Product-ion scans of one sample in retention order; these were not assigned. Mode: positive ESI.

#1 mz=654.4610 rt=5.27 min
114.0910,1434 114.0983,732 227.1826,609 228.1606,2898 340.2592,481 341.2451,2912 396.3242,703 397.3033,474 410.3035,1347 413.3479,1026 453.3441,918 454.3251,3277 454.3502,668 455.3326,790 471.3540,433 509.4046,937 510.4007,518 523.3902,2021 524.3709,774 636.4702,9999 637.4680,5274 638.4508,604

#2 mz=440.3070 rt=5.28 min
114.0917,9999 155.1302,1149 184.1712,637 196.1716,1033 209.1670,933 210.1496,1673 212.1755,1157 213.1978,688 220.1877,598 227.1719,511 228.1622,895 268.2138,3037 268.7117,505 276.7263,954 297.2477,477 297.2590,622 309.2656,572 322.2480,735 323.2367,518 326.2845,610 340.2674,649 341.2421,569

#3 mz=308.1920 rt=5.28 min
122.0614,280 123.0679,202 136.0788,361 179.1326,386 262.2168,1187 290.2114,9999 291.2147,1417

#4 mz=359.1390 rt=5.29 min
74.0662,200 100.1148,206 112.1145,297 114.0903,454 174.1451,225 174.1531,253 201.0759,220 201.1088,698 215.0934,933 247.1485,201 259.1157,9999 260.1160,561 260.1299,297 269.1421,268 273.1320,5717 274.1356,462 276.1718,556 277.1609,247 287.1454,777 299.1506,212 316.2480,212

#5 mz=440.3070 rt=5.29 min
114.0924,9999 115.0964,591 155.1319,813 166.1215,499 196.1699,1010 209.1676,1516 210.1499,1832 212.1721,1295 213.1989,629 220.1854,1230 227.1752,1329 228.1606,880 268.2151,2690 268.7159,794 276.7266,783 279.2102,470 297.2596,910 322.2545,725 323.2332,472 326.2808,809 341.2481,640 440.3094,598

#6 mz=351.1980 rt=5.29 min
100.1118,829 106.9878,896 112.1125,4431 113.1104,1383 114.0919,9999 139.0923,748 148.1241,1885 151.1134,776 210.1510,922 213.1944,802 223.1801,5028 224.1774,789 226.1965,999 227.1890,1029 228.1614,842 234.1525,842 269.1842,1097 277.1557,1016 305.2205,896 309.1583,869 309.2596,815 344.2409,829

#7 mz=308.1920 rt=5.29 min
59.0489,271 136.0813,363 179.1288,486 179.1386,242 192.1451,216 262.2190,1795 290.2127,9999 291.2159,1554

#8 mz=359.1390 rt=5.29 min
91.0575,339 114.0901,524 139.0611,256 190.1135,244 201.1080,576 213.1951,265 215.0885,704 232.1055,280 243.1198,283 247.1528,643 259.1155,9999 260.1219,1310 269.1176,256 269.1344,527 273.1309,4545 274.1394,476 278.1873,679 287.1456,995 299.1576,261 327.0927,631 329.2298,381 341.2242,229

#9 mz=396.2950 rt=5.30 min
100.1128,2373 114.0918,1404 166.1227,645 195.1865,214 196.1707,1564 213.1969,3005 265.2277,1435 266.2093,293 278.2231,221 279.2086,645 282.2555,1483 378.3116,9999 379.3144,2059

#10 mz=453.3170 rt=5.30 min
112.1137,1936 114.0909,6464 114.0981,2715 196.1659,3027 210.1475,2683 212.1801,2292 213.1930,2073 213.2023,2561 220.1867,3459 268.2128,3042 276.7261,5009 276.7407,1927 277.2281,2751 322.2527,2776 324.7564,2717 326.2733,1982 333.2739,7885 333.7731,4660 389.8117,9999 390.3140,7748 390.8168,2348 439.3684,2285

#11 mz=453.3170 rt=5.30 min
114.0928,9560 196.1714,6918 209.1648,3022 209.1820,2219 210.1445,1824 210.1563,1832 212.1693,2101 213.1954,2462 220.1823,4165 220.1941,2519 227.1757,2510 268.2127,6391 276.7280,6459 322.2499,2081 324.7568,3493 326.2821,3466 333.2720,6367 340.2533,1793 343.3094,2438 389.8129,9999 390.3123,7060 439.3677,4033

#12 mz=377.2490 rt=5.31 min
83.0869,627 96.0832,596 100.0763,3579 100.1111,2946 100.1180,2514 114.0913,9999 138.1262,1359 138.1343,730 148.1244,1099 165.1409,2968 166.1232,3371 182.1553,1194 196.1697,3442 209.1670,1605 210.1498,2500 213.1953,4472 213.2087,908 227.1769,587 265.2320,3437 266.2181,1127 282.2553,3249 326.2853,973

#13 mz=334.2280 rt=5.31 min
96.0844,427 99.0114,485 100.1099,558 100.1174,1373 114.0925,9999 115.0950,556 126.0190,587 126.0245,595 138.1307,453 148.1201,740 154.0138,1277 155.1268,507 182.1560,415 196.1708,646 209.1674,565 210.1558,410 213.1983,1072 214.2023,454 227.1742,726 230.2287,767 236.0882,372 326.2753,454

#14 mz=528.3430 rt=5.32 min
100.0788,1435 166.1232,451 210.1495,9999 211.1568,461 227.1753,898 228.1596,3601 245.1844,1571 245.2006,528 266.2130,3105 284.2258,2544 392.2917,1670 393.2762,7538 394.2785,1014 397.2806,463 400.3200,735 410.3026,722 411.2848,6279 412.2866,1711 443.7751,446 448.7006,480 492.3439,713 510.3524,1410

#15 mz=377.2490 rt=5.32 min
100.0758,2556 100.0825,897 100.1120,3833 100.1189,1097 111.0473,908 114.0911,9999 114.0973,3784 138.1265,1136 138.1354,870 148.1244,1571 165.1389,1639 166.1207,2934 182.1575,812 195.1870,662 196.1718,4738 209.1654,989 210.1500,3242 213.1967,4470 265.2296,2357 266.2108,1471 282.2549,4851 377.2469,1348

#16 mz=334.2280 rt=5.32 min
83.0867,531 100.1118,1221 111.0490,472 114.0924,9999 115.0962,462 126.0202,1081 145.1342,487 148.1234,638 154.0112,1391 154.0184,1033 155.1297,2182 171.0392,796 182.1555,762 196.1707,1094 209.1690,1027 210.1503,965 213.2006,1710 227.1736,447 252.2069,769 253.1201,638 255.1806,552 326.2804,467

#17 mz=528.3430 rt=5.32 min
114.0930,1284 210.1497,9999 210.1614,2008 211.1562,1954 227.1757,1349 228.1603,6205 229.1607,1074 245.1969,1478 265.2321,1285 266.2121,4882 283.2079,1452 284.2180,1091 284.2293,1763 284.2393,912 392.2931,2237 393.2788,9091 394.2787,1656 411.2875,6777 412.2921,1833 501.8490,1009 510.3532,1666 528.3417,1880

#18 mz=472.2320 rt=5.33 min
472.2564,9999 472.3127,167

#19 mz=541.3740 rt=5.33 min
114.0917,9999 210.1501,4564 224.1294,1487 227.1794,1004 228.1601,2481 241.1564,6782 266.2133,4121 283.2374,1115 284.2214,2288 284.2346,1061 301.2455,1111 339.2913,807 340.2586,2261 341.2502,2288 357.2905,845 392.2923,827 393.2783,3801 410.3014,1070 411.2853,4838 412.2892,1045 523.3875,8830 524.3826,3032

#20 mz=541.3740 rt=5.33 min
114.0921,9999 166.1239,949 209.1638,776 210.1491,5466 224.1291,834 228.1602,2021 241.1550,6618 266.2148,4713 283.2395,1183 284.2230,3236 301.2519,2065 340.2553,1161 340.2714,1469 341.2462,1476 357.2884,1237 392.2967,1368 393.2752,3610 410.3039,878 411.2866,5286 412.2912,1229 523.3888,9835 524.3853,3789

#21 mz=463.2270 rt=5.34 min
114.0926,5171 405.2483,9999

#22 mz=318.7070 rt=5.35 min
85.0406,1087 86.0258,1026 93.0709,1026 96.0841,1286 100.1147,1861 112.1177,2956 114.0901,7397 114.0985,2881 115.0965,980 126.0944,965 137.0701,3401 137.0784,1872 139.0874,1256 155.0855,1695 169.1017,873 196.1712,1056 210.1526,1363 219.1500,9999 236.1687,2013 237.1647,4411 237.2089,1072 301.2395,1103

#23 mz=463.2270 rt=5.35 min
114.0877,2928 114.0940,3161 210.1510,2610 405.2449,9999 405.2578,4018

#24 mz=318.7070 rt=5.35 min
100.1140,3921 114.0857,1748 114.0958,5878 137.0649,3889 137.0735,9999 137.0843,1627 141.1167,1313 147.1276,1122 164.0787,1066 182.1464,1460 182.1544,3056 193.1409,1084 213.2033,1369 218.1534,3139 219.1497,9618 219.1615,4196 220.1478,1883 236.1611,1310 236.1693,1706 237.1646,5649 266.2143,1142 279.1692,1084

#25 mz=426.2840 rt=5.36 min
89.0600,572 100.1130,918 114.0919,9999 148.1263,951 155.1316,1262 182.1542,568 196.1711,1351 209.1673,1496 210.1501,3059 213.1995,1369 220.1869,1100 227.1788,1102 228.1617,886 266.2143,511 268.2141,941 268.7106,507 276.7280,904 322.2439,840 323.2383,902 326.2855,1568 340.2570,437 426.2841,459

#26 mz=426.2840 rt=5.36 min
100.1125,1572 111.0485,698 114.0917,9999 148.1222,1010 155.1293,1111 162.1193,726 182.1561,993 196.1698,2668 209.1647,1771 210.1490,4873 210.1598,1165 213.1984,1354 220.1892,893 227.1803,763 228.1612,812 268.2169,1218 276.7283,788 309.2579,675 322.2539,668 323.2386,1190 326.2830,1543 389.8117,685

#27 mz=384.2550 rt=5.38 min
100.1125,1119 112.1118,595 114.0924,9999 115.0929,579 126.0925,297 155.1280,641 155.1351,534 166.1264,523 182.1534,488 196.1678,706 209.1674,942 210.1488,626 210.1604,304 213.2019,523 227.1764,670 228.1613,1027 279.2043,384 322.2495,365 323.2379,499 326.2807,366 340.2639,440 384.2508,483

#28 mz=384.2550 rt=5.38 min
100.1124,530 114.0919,9999 138.1279,399 148.1273,812 155.1330,1681 182.1572,424 196.1678,558 196.1759,491 209.1691,1445 210.1493,495 212.1736,693 213.1968,696 213.2064,587 220.1872,437 227.1736,555 228.1594,1112 322.2454,513 323.2402,565 326.2824,1377 340.2642,428 341.2424,397 341.2610,392

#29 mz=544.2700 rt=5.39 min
112.1120,4795 112.1183,1588 113.1148,352 114.0945,453 127.0384,624 145.0516,649 172.1323,1436 172.1435,284 187.0630,588 210.1463,250 216.0870,272 234.0967,253 242.1399,210 280.1529,448 298.1674,1260 316.1793,9999 317.1761,509 317.1910,491 330.2462,259 341.2516,383 472.8085,235 525.9001,250

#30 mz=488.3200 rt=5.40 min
59.0516,1523 87.0436,741 87.0480,769 89.0599,9999 101.0544,789 101.0616,2242 103.0762,6181 103.0832,1852 114.0920,4004 131.0670,704 133.0867,9428 147.1039,9438 161.1166,1409 191.1252,685 191.1364,964 206.1773,842 210.1598,727 212.1788,964 265.1082,2946 337.2152,674 403.2855,666 439.3625,666

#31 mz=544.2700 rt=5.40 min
112.1105,6897 112.1195,2269 113.1187,948 114.0900,1536 114.0983,1128 172.1310,2531 187.0594,981 196.1689,1471 249.1817,1111 268.2094,1566 269.9287,1144 280.1559,1433 289.1259,1536 298.1611,1062 316.1675,4272 316.1806,9999 323.2403,1896 359.7186,1651 381.3111,1389 391.2110,1029 462.3597,1421 494.2171,1128

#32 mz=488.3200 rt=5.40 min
59.0481,1339 73.0308,494 87.0476,535 89.0600,7631 89.0669,1472 101.0611,1933 103.0762,4487 112.1170,506 114.0922,1833 115.0755,540 131.0684,506 133.0878,9999 134.0870,534 147.1022,5786 147.1092,2429 148.1012,575 177.1148,2302 191.1299,2398 205.1419,851 268.2155,534 328.2310,546 466.3322,853

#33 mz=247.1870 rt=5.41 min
83.0608,9999 165.1389,8398 166.1399,396

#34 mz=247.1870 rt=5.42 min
83.0607,9999 165.1388,8510 166.1420,557

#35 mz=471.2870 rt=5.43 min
73.0269,1385 80.0536,1124 89.0603,9999 102.0683,2668 103.0771,2134 110.0664,1476 112.1139,990 114.0891,3132 114.0989,1742 124.0819,3200 133.0809,2961 133.0889,7348 147.1031,1737 177.1151,2125 210.1546,1203 213.1940,1373 227.1753,1044 322.2551,1124 328.1818,851 340.2577,760 422.7547,1056 471.2855,1654

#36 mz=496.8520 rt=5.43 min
114.0919,9999 115.0992,729 131.1195,719 196.1738,1079 209.1666,1182 210.1495,2221 212.1725,876 227.1733,672 227.1845,959 228.1562,698 228.1669,718 266.2207,705 268.2134,2514 268.2265,1742 268.7151,1025 276.7262,1057 309.2580,669 322.2494,951 324.7532,1542 325.2544,663 341.2427,895 435.3341,996

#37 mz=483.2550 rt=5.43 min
89.0619,8920 100.1154,2459 114.0917,9999 114.1001,1837 133.0879,9657 144.0766,3357 166.0851,1208 166.0947,3130 177.1131,6157 188.0997,1291 196.1725,2253 209.1658,1459 213.2019,1278 227.1774,1200 266.2104,1265 268.2166,1517 268.7202,1600 322.2531,1343 341.2447,1943 431.2131,1498 435.3471,2176 465.3099,1407

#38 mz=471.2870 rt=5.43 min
59.0511,824 80.0546,4816 87.0450,1431 89.0608,9999 102.0650,2007 102.0709,2588 103.0767,1838 112.1111,1700 114.0924,3091 124.0805,3125 133.0869,6479 134.0951,915 147.0976,972 147.1060,2125 177.1109,1063 210.1517,1284 227.1735,951 277.2351,788 336.2251,760 337.2249,797 455.8179,752 471.2842,3108

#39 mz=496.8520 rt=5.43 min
114.0917,9999 114.0998,1482 196.1658,978 209.1671,1631 210.1487,1750 210.1606,1290 212.1730,875 226.1957,757 227.1745,1654 228.1595,1382 244.2028,812 244.2135,914 268.2163,2759 268.7116,1241 276.7264,1586 279.2108,728 324.7556,2198 325.2559,889 333.2805,875 340.2603,1081 424.8361,1066 439.3618,1103

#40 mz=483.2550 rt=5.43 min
89.0608,9286 107.0912,1789 112.1181,1931 114.0913,9999 114.1019,1980 133.0846,5693 133.0930,4265 144.0770,6508 166.1260,1704 177.1097,1875 177.1220,2296 196.1741,2096 209.1613,1733 209.1706,1658 210.1517,2519 220.1894,2998 221.1393,1875 228.1651,3413 266.2160,1728 269.7374,1653 340.2632,2710 483.2607,3374

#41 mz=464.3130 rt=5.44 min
100.1125,317 114.0913,2622 114.0991,624 115.0945,238 148.1226,255 196.1691,365 209.1648,292 210.1507,912 212.1814,471 213.1971,311 220.1801,265 227.1770,274 228.1594,511 268.2159,687 276.7276,359 322.2478,388 324.7590,478 333.2693,251 341.2426,347 389.8226,371 439.3731,325 464.3091,9999

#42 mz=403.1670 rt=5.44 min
114.0907,500 231.1233,255 245.1283,216 245.1394,630 259.1156,1013 303.1418,9999 304.1476,875 317.1574,2571 318.1666,271

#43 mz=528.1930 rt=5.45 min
61.0315,928 91.0406,1804 109.0512,846 114.0940,1517 121.0507,9999 139.0598,1047 151.0588,5771 151.0665,1730 169.0701,641 181.0719,5000 210.1513,2553 211.0826,4587 228.1588,1055 241.0952,1821 266.2077,1023 301.2447,1046 309.2198,1012 310.2378,497 326.2496,947 393.2797,1849 411.2819,1581 510.3536,550

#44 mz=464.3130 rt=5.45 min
100.1125,356 114.0915,2411 196.1664,173 196.1738,484 209.1696,298 210.1489,607 212.1749,197 213.1982,306 220.1850,220 227.1780,292 228.1633,406 268.2130,424 268.7199,299 275.2200,182 276.7208,194 322.2443,240 326.2856,321 341.2511,262 389.8167,299 436.3100,182 439.3697,381 464.3094,9999

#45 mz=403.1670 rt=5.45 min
112.1117,208 114.0932,724 201.0747,333 245.1051,346 245.1371,964 259.1142,597 303.1424,9999 304.1457,756 317.1577,4902 318.1636,251 331.1759,420

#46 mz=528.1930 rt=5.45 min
100.0759,4284 114.0940,2546 121.0511,9999 151.0594,6977 181.0691,2339 196.1368,1764 210.1541,8651 211.0843,3933 228.1569,3803 241.0948,2849 266.2159,8837 284.2191,3684 284.2376,3525 301.2458,3078 309.2193,5624 326.2428,2134 327.2350,5908 344.2541,2114 393.2760,7641 411.2864,9584 412.2929,2129 510.3571,5322

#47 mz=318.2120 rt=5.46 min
190.1651,213 218.1541,9999 219.1583,890 236.1650,6728 237.1666,436

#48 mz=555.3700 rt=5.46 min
114.0904,3335 184.1308,1956 184.1403,2216 210.1506,1555 228.1608,1559 228.1716,1297 241.1946,2544 292.1550,1799 328.1707,4190 328.1816,9999 340.2596,1438 341.2482,5613 358.2796,1654 410.3436,6825 411.3406,3463 424.3199,1799 453.3517,2232 454.3227,4077 454.3445,2666 455.3376,1172 537.4023,4584 538.4015,2210

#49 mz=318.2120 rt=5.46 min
114.0916,307 190.1575,224 218.1552,9999 219.1516,206 219.1609,577 236.1655,5815 237.1671,745

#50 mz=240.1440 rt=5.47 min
81.0706,407 132.0797,345 159.0928,3382 184.1148,3389 185.1217,559 196.1086,434 197.1227,387 210.1277,9843 211.1343,1145 212.1391,519 224.1443,5551 225.1522,9999 226.1537,441 226.1668,386

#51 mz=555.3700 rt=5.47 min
114.0904,2154 184.1297,1351 184.1397,2051 210.1492,1481 228.1621,2938 241.1925,2103 292.1549,1965 314.2826,1998 328.1765,9999 328.1951,2296 340.2594,1587 341.2458,3924 342.2468,1866 358.2743,1287 410.3395,5635 424.3213,1587 453.3531,1748 454.3304,4967 455.3283,1476 527.4269,1321 537.4001,7165 538.4272,1353

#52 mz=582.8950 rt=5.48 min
114.0926,9999 210.1514,8769 228.1598,6899 245.1900,2890 275.2089,1913 324.7543,5292 340.2545,2018 340.7632,1943 341.2529,4467 381.3015,3247 388.2946,2145 397.2851,2081 445.3323,2060 453.8342,3195 454.3318,1903 501.3725,2235 501.8702,1918 510.3766,4072 510.8780,4875 573.8955,2102 573.9159,2257 574.4123,2839

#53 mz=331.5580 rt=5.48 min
83.0847,1255 95.0555,1286 100.1149,3938 114.0896,9960 114.0963,9999 124.0812,1061 141.1140,1276 149.0482,826 164.1496,965 166.1210,1431 167.0457,2617 182.1545,2326 196.1779,2189 209.1658,2719 209.1756,1086 210.1445,1244 213.1779,1040 227.1839,2210 231.1533,879 315.2170,868 322.2499,831 326.2838,1112

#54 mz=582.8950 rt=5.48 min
114.0925,9550 196.1719,3539 210.1491,8511 227.1804,3646 228.1622,9080 268.2115,3331 324.7561,6072 337.2188,3553 341.2428,5634 381.3106,4288 388.2888,5940 397.2945,4436 444.8297,4554 445.3252,3547 453.8378,9999 454.3369,4141 510.3722,7488 510.3936,7209 510.8781,6843 552.4543,3741 567.4239,3465 573.9124,4157

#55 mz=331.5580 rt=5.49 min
83.0873,1595 100.0760,1247 100.1107,2403 100.1175,2253 114.0888,9999 114.0959,5532 148.1206,1669 148.1288,1329 155.1351,2018 167.0445,1623 167.0533,1555 182.1554,3044 196.1737,1935 199.1840,1348 206.1879,1269 209.1656,2744 210.1487,2483 213.1938,1127 213.2048,1682 227.2018,1291 230.2349,1225 249.1639,2517

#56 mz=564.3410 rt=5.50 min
114.0897,3715 450.3712,4788 463.7715,9999 492.3637,4068 494.3672,3685

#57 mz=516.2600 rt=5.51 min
516.2824,9999 516.3507,102

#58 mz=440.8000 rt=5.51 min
114.0918,9999 115.0934,527 155.1308,562 166.1252,619 170.1530,1037 184.1699,2654 196.1746,397 198.1514,1772 201.1965,570 209.1663,1466 210.1541,607 212.1749,781 220.1845,1058 227.1783,555 228.1613,5976 245.1850,732 268.2141,2314 268.7157,1016 276.7271,805 297.2552,5903 322.2502,612 341.2513,607

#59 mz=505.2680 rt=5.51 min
89.0599,6189 100.1162,736 114.0831,1079 114.0936,5833 133.0886,9999 134.0911,851 144.0735,2323 144.0832,927 177.1123,3519 196.1765,870 210.1465,1483 210.1576,1203 224.1569,956 227.1717,1400 228.1633,1176 274.0910,822 323.2361,899 331.1726,851 340.2675,757 377.2920,1071 459.4797,975 472.8128,1224

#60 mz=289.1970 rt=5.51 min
80.0504,927 83.0833,247 83.0882,242 94.0652,222 107.0603,3269 107.0693,1188 108.0601,244 108.0869,262 114.0972,213 125.0659,246 125.0752,274 162.1285,2795 172.1147,1284 172.1252,309 189.1395,9999 190.1396,292 190.1485,512 207.1497,2287 208.1483,511 213.2085,274 244.2245,231 259.2182,580

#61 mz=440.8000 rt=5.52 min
114.0918,9999 155.1280,488 170.1568,771 184.1703,3020 198.1481,1800 201.1927,493 209.1639,643 210.1485,746 212.1719,521 220.1792,470 220.1877,1166 227.1750,655 228.1600,4794 245.1881,1070 268.2161,2597 268.7217,512 276.7314,480 279.2080,635 297.2547,7060 322.2512,592 323.2367,561 326.2806,631

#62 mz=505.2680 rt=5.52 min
89.0601,4152 100.1115,637 112.1119,1683 114.0931,3977 114.0990,1268 122.0636,808 133.0838,3171 133.0972,1162 136.0908,780 144.0713,785 144.0791,1178 177.1136,1005 182.1533,806 209.1647,840 210.1498,2751 276.7327,862 323.2372,1126 329.9344,765 341.2518,757 459.3330,637 470.3102,645 505.2616,9999

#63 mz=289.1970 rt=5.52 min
80.0495,949 80.0552,430 82.0673,348 94.0684,295 107.0615,3794 108.0690,414 120.0856,283 125.0675,326 125.0745,829 138.0846,290 150.0530,309 150.1278,434 162.1277,2032 172.1092,506 172.1236,511 189.1394,9999 190.1432,617 207.1468,1993 207.1603,1610 208.1503,495 259.2125,377 272.2045,306

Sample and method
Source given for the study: cover crops
Preparation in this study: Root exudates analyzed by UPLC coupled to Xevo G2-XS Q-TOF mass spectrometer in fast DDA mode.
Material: root exudate
Project: CoverCrop RootExudates LCMS/MS DDA
